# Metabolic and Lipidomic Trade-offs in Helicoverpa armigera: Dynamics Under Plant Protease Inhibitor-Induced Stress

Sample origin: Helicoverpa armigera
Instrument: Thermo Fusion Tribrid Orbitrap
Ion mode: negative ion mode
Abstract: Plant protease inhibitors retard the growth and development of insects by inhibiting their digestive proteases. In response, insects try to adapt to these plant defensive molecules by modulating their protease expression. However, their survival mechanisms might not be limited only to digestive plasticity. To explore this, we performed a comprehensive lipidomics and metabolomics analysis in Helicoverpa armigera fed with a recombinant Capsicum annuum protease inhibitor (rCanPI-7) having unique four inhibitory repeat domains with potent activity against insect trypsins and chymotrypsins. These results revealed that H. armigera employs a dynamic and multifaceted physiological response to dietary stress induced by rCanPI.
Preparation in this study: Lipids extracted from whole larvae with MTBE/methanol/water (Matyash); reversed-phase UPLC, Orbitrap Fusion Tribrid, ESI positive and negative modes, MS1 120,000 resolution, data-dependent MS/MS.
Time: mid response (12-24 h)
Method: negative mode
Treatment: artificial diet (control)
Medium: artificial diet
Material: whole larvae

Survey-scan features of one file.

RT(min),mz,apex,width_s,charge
12.37,1022.555,1.0e4,14,-
12.37,1061.567,1.0e4,11,-
12.40,688.567,2.3e4,27,-
12.40,599.530,1.5e4,12,-
12.40,809.595,1.4e4,16,-
12.40,969.578,1.3e4,21,-
12.43,899.611,6.6e4,14,1
12.43,932.524,4.3e4,18,1
12.43,925.595,3.7e4,45,1
12.43,734.556,3.1e4,12,-
12.43,804.621,2.4e4,18,-
12.43,790.545,1.9e4,11,-
12.43,1000.511,1.8e4,14,-
12.43,767.586,1.7e4,21,-
12.43,613.506,1.7e4,9,-
12.43,744.583,1.7e4,14,-
12.43,686.595,1.6e4,12,-
12.43,992.585,1.5e4,34,1
12.43,1005.576,1.5e4,27,-
12.43,710.556,1.2e4,9,-
12.43,1073.563,1.2e4,11,-
12.43,1047.549,1.1e4,23,-
12.43,967.600,1.1e4,20,-
12.43,1171.534,9.8e3,18,-
12.46,722.557,9.3e4,12,1
12.46,608.564,6.7e4,14,-
12.46,844.652,6.4e4,12,-
12.46,858.605,5.7e4,14,-
12.46,656.541,3.6e4,14,1
12.46,644.575,2.9e4,14,-
12.46,784.587,2.7e4,16,1
12.46,779.584,2.6e4,29,-
12.46,938.592,2.6e4,21,-
12.46,729.593,2.4e4,12,-
12.46,620.563,2.0e4,11,1
12.46,832.650,1.8e4,12,-
12.46,1000.739,1.7e4,16,1
12.46,692.546,1.5e4,11,-
12.46,1024.528,1.5e4,29,1
12.46,956.729,1.1e4,14,-
